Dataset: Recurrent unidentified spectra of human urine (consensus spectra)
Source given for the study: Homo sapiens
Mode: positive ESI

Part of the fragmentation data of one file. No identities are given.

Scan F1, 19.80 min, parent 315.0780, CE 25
mz,intensity
130.0655,128
176.0493,24
186.0200,999
187.1122,67
227.1184,29
287.1397,41
292.0867,29
315.0782,21

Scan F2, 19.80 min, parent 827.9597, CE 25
mz,intensity
70.0634,130
72.0790,61
86.0947,81
127.0850,92
155.0799,183
183.1477,42
214.0809,46
228.1329,33
229.1533,999
230.1569,71
232.0916,71
240.1692,28
268.1651,20
285.1546,56
286.1749,445
287.1773,23
303.1654,51
313.1496,133
331.1600,98
399.2595,56
416.2486,26
444.2445,29

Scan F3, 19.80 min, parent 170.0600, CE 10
mz,intensity
128.9510,8
128.9711,7
170.0602,999

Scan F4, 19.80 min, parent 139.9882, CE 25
mz,intensity
56.9651,44
57.9351,218
116.9720,999
130.9878,27
135.0081,23
139.9882,202

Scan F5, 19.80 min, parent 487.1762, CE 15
mz,intensity
197.0793,676
293.1359,999

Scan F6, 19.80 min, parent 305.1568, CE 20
mz,intensity
180.1022,5
305.1573,999

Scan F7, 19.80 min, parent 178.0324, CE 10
mz,intensity
150.0374,30
178.0324,999

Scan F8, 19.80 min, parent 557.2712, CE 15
mz,intensity
61.0397,35
257.1901,56
285.1846,58
303.1956,999
321.2061,548
381.0955,35
381.1314,29
479.2277,62
497.2377,29

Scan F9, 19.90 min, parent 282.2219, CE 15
mz,intensity
282.2217,999

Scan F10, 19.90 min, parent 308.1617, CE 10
mz,intensity
141.0688,999
308.1619,38

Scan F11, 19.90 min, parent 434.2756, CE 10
mz,intensity
434.1476,16
434.2754,999

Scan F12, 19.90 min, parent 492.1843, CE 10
mz,intensity
102.8971,5
203.0742,6
238.2246,6
241.0464,5
272.1617,27
281.1752,16
299.1281,7
299.1671,13
299.1855,10
314.2188,9
316.1298,20
316.1518,158
316.1938,80
316.2260,5
334.1328,43
337.1701,5
352.1408,9
362.1280,18
376.1421,34
388.1436,17
404.1367,7
412.1439,13
430.1553,6
432.1323,70
451.1634,8
451.1979,5
456.1326,10
469.2116,21
474.1440,17
474.2502,8
487.2227,6
492.1873,999

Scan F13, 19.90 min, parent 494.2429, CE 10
mz,intensity
114.0663,7
265.1797,6
283.1720,10
283.1911,15
301.1837,33
301.2015,11
318.1339,8
318.2104,192
323.3362,5
361.0741,14
435.0724,5
477.0836,6
494.2427,999

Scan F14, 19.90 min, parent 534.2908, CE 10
mz,intensity
178.2277,5
358.1636,11
359.0783,18
359.1488,22
534.2907,999

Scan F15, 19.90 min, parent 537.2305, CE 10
mz,intensity
325.1987,7
361.1970,210
362.1587,11
362.2000,22
419.9927,9
458.1356,6
472.9465,32
472.9863,5
473.1144,6
473.9469,6
490.9577,45
491.9588,8
495.9619,20
496.0011,28
496.9981,56
497.1137,5
508.9578,5
513.9713,11
514.0109,9
515.0110,16
537.2296,999

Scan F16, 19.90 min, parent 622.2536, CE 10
mz,intensity
71.8799,27
72.1047,23
75.0853,27
85.0427,27
114.0658,36
174.9705,28
194.1183,27
196.1123,25
203.0381,24
223.2220,26
239.2883,32
251.3181,24
304.0031,30
308.0116,28
430.8006,23
538.0961,26
539.2153,57
581.2303,120
599.2370,999
617.2474,349
622.2490,162

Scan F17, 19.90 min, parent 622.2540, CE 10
mz,intensity
54.9867,33
95.9373,63
109.0685,62
156.1530,60
178.2248,106
337.9355,63
380.8384,56
461.1309,63
521.6232,59
563.2182,72
563.9390,82
599.2377,999
617.2480,287
622.2526,189

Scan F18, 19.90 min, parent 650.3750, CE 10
mz,intensity
53.0703,18
83.9152,29
106.1145,32
192.1559,17
225.0058,33
258.9214,33
299.3303,30
305.1857,20
337.1993,28
455.3411,31
458.2980,33
474.3422,38
489.2946,28
584.9061,32
601.5916,30
646.1062,31
650.3744,999

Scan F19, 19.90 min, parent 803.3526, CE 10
mz,intensity
65.9087,53
100.9060,59
149.0117,63
287.1952,63
321.1011,158
322.1632,68
352.8905,74
385.7013,66
395.1016,75
419.1004,319
431.7516,64
437.1121,999
459.8352,69
474.3125,56
496.0183,62
544.4723,57
597.3112,209
636.1356,62
664.9200,67
695.8917,41
803.3557,177

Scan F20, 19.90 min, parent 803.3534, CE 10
mz,intensity
137.9733,30
143.0328,27
321.1005,119
377.0913,83
418.7028,50
419.1007,275
419.1515,50
437.1122,999
567.3023,72
581.2272,58
587.2780,50
597.3090,175
612.1201,51
680.1138,43
750.0270,73
770.6539,51
803.3506,261

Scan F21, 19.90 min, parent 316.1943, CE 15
mz,intensity
85.0647,55
93.0700,59
119.0853,60
121.1011,96
122.0269,42
135.1167,44
139.0752,49
159.0286,113
159.1161,43
161.1327,204
175.1482,92
185.1325,79
186.9914,56
188.1148,57
193.1587,58
195.1380,46
203.1430,189
214.9864,98
221.1539,349
232.9279,50
232.9971,77
233.8883,56
239.1647,184
251.8991,92
253.1253,112
269.9090,59
271.1367,120
275.0572,54
275.1756,63
281.1569,160
293.0181,75
293.1066,65
293.1425,58
298.1852,58
299.1676,975
316.1967,999

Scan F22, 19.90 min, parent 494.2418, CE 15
mz,intensity
108.1251,20
114.0663,44
114.9069,35
127.0198,25
127.1022,20
142.0199,38
148.1953,24
213.0911,130
238.0853,21
251.1273,93
265.1798,68
267.1223,119
269.1386,37
282.2297,33
283.1723,69
283.1903,104
299.2004,36
301.1832,218
301.2168,35
318.1349,34
318.1874,51
318.2094,999
369.1447,334
403.3712,36
418.1078,32
471.1858,173
476.1519,44
494.2361,989

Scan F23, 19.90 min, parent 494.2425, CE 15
mz,intensity
223.1696,33
241.1800,36
265.1799,22
273.1522,18
283.1725,72
301.1837,181
318.1700,39
318.2102,849
361.0740,33
494.2426,999

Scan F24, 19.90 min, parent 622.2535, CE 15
mz,intensity
66.0430,44
80.0125,41
80.1062,23
88.9718,24
89.0059,42
92.9703,35
114.0660,75
182.1084,48
284.2100,41
349.3602,38
386.6779,36
493.2094,46
521.2048,88
539.2154,163
551.2183,91
558.2847,40
563.2156,216
569.2286,64
581.2264,360
599.2367,999
617.2485,306

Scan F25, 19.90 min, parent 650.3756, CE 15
mz,intensity
61.0452,25
74.0392,13
87.0571,14
94.0026,15
106.8837,28
124.0024,22
125.0105,17
141.8278,30
177.1120,26
178.2274,46
181.1405,26
193.0892,15
310.2209,26
362.1098,26
429.0814,27
470.4185,25
474.1354,22
474.3428,493
602.5341,26
643.0441,28
650.3756,999

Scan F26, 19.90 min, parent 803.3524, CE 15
mz,intensity
137.8309,23
143.9826,33
155.9505,24
178.2283,97
183.0521,36
241.7229,47
279.0901,123
307.0850,77
321.1003,376
335.0824,51
336.0668,49
357.0998,61
362.7690,39
375.1107,67
377.0924,194
419.1009,466
437.1120,999
520.5942,39
551.2151,44
563.2139,46
575.2793,41
581.2285,107
597.3094,276
599.2337,53
627.3241,54
640.7045,45
753.9005,46

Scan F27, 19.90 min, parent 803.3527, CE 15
mz,intensity
91.0356,36
100.8669,52
207.8478,47
279.0901,95
307.0865,91
321.1011,335
330.0510,53
335.0803,87
365.0898,63
375.1111,96
377.0911,257
381.1841,56
419.1012,503
432.9975,53
437.1117,999
445.4256,50
473.8175,51
492.6017,51
563.2183,74
567.2992,55
581.2245,75
585.3091,53
590.7626,52
597.3102,390
632.1987,49
650.0247,51
708.3041,56
732.0336,62
789.5360,45

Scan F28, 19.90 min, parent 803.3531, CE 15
mz,intensity
52.9093,35
52.9306,32
111.0376,30
131.1027,48
138.8407,45
233.9559,59
245.1910,56
249.3036,60
249.9507,57
279.0912,98
297.1026,29
307.0850,86
310.2036,59
321.1017,360
335.0805,80
348.1161,49
357.1014,75
365.0910,83
375.1140,67
377.0908,233
404.3699,52
407.4930,59
419.1019,430
437.1123,999
551.2139,76
553.5722,55
563.2190,62
567.2977,82
581.2297,76
597.3097,374
620.8423,50
755.2156,55

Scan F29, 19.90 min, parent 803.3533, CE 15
mz,intensity
110.0284,28
123.0010,28
177.8338,31
261.0823,27
265.7830,26
279.0901,99
297.1005,29
307.0867,113
321.1010,446
327.3570,22
333.1000,36
335.0793,90
357.1013,85
365.0912,47
373.0966,42
375.1125,97
377.0905,254
395.1026,50
419.1008,421
437.1120,999
521.2062,30
539.2140,28
551.2148,82
563.2157,48
567.3011,47
579.4965,29
581.2275,100
585.3113,29
597.3096,362
599.2365,35
627.3214,47
720.9217,27
803.3541,48

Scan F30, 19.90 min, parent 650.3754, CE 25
mz,intensity
85.0287,26
99.0804,27
171.1017,31
195.1384,30
264.8522,23
277.2178,31
336.0264,27
361.1063,51
376.3933,24
377.1139,25
474.1430,42
474.3434,999
475.1376,78
650.3768,123

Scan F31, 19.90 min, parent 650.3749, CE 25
mz,intensity
71.0854,28
77.0421,24
85.0285,21
97.0201,23
99.0801,28
115.9653,24
120.0179,21
143.9925,26
189.1113,23
195.1375,28
232.7456,23
248.3075,25
277.2156,32
285.8514,21
289.1670,22
297.1696,29
303.0834,22
364.7876,24
365.9215,29
379.2474,37
401.1317,20
456.3293,31
474.1418,36
474.3425,999
475.1364,38
632.9756,24
650.3740,151

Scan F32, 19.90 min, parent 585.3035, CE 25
mz,intensity
61.0395,65
112.0142,38
119.1022,35
148.1928,21
152.0706,330
169.0659,30
180.1011,35
182.1368,21
247.0754,21
269.1280,135
271.1075,36
277.1960,39
287.1381,42
293.7473,35
295.2048,149
299.1392,76
301.2161,49
302.3742,36
313.2155,162
331.2265,149
398.1146,36
409.1211,38
409.2200,83
409.2548,56
409.2916,48
416.1270,306
418.1411,69
449.0670,30
462.1331,44
464.1810,999
465.1881,275
466.1969,49
487.2260,37
559.9379,40
577.0385,39

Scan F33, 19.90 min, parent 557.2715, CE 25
mz,intensity
55.0755,32
59.9486,36
61.0397,53
98.9707,20
114.0666,43
134.0825,20
145.1770,27
162.8000,22
174.0281,49
184.0746,39
227.1438,65
237.7540,26
239.1792,37
257.1905,376
285.1848,257
303.1961,999
314.7692,36
320.7043,36
321.2074,89
363.1264,51
363.3878,35
381.0949,82
381.2252,41
381.2602,96
383.7268,41
399.1146,39
423.1326,57
531.5549,42

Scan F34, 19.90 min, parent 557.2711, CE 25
mz,intensity
61.0397,79
114.0665,35
153.8749,24
199.1486,36
211.1479,27
215.8352,21
227.1435,73
234.7376,21
239.1795,52
245.1550,37
257.1904,499
285.1853,301
303.1960,999
321.2066,250
352.3815,20
381.0957,98
381.1306,65
381.2617,67
463.1720,20
497.2388,24

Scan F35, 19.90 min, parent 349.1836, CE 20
mz,intensity
349.1837,999

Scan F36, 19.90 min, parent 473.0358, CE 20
mz,intensity
244.9775,30
262.0039,32
262.9885,147
280.0150,35
280.9991,77
296.1246,151
297.0727,21
297.1273,41
297.1662,999
327.0855,62
335.0251,320
336.0283,27
353.0358,994
354.0390,90
358.0126,22
371.0465,356
372.0503,33
376.0518,60
394.0630,30
432.9923,28

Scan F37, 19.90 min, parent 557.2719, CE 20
mz,intensity
51.9763,21
61.0397,32
106.9370,22
108.8428,21
140.8318,20
165.8552,22
177.0549,22
178.2138,24
211.8488,21
239.1802,20
244.8987,21
257.1906,130
285.1861,102
303.1961,999
306.7691,22
321.2073,206
328.2496,21
381.0958,75
381.1324,34
381.1897,22
421.0781,26

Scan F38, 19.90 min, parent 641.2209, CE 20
mz,intensity
178.2246,71
436.1671,136
454.1768,298
466.1770,350
468.1561,36
478.1773,78
480.1560,214
482.1710,286
484.1882,172
490.1768,51
494.1702,37
496.1880,188
498.1672,59
508.1873,112
509.2061,71
510.1666,81
512.1827,132
521.2046,79
524.1834,76
528.2717,40
539.2162,71
540.1783,143
542.1922,40
551.2155,109
552.1791,152
563.2166,130
564.1757,51
570.1880,899
581.2294,98
582.1875,999
582.2405,41
599.2399,156
600.1979,679
600.2415,57
617.2474,57
618.2094,56

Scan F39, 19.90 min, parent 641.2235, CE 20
mz,intensity
129.8853,36
205.2593,38
207.9932,42
339.1968,40
436.1675,114
448.1684,55
451.7530,36
452.0626,39
454.1774,278
466.1773,340
478.1787,54
480.1567,227
482.1729,267
484.1872,190
490.1780,42
496.1892,140
498.1677,82
508.1894,55
509.5548,36
510.1658,52
512.1820,167
512.2191,49
522.1657,42
524.1829,56
540.1776,159
542.1934,39
551.2166,38
552.1786,147
563.2173,44
570.1891,892
581.2288,44
582.1880,999
599.2391,74
600.1991,524
600.2482,40
618.2084,78

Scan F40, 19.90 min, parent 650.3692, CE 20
mz,intensity
114.8703,25
133.0859,36
162.8668,25
162.9552,24
178.2295,37
195.1384,29
209.2287,25
219.9023,29
251.1795,32
258.1543,31
270.8572,29
281.1294,26
290.9305,30
307.9678,28
317.7942,27
363.0408,45
442.2944,28
474.3434,999
475.2804,29
475.9767,25
623.4856,24
625.1151,28
650.3763,444
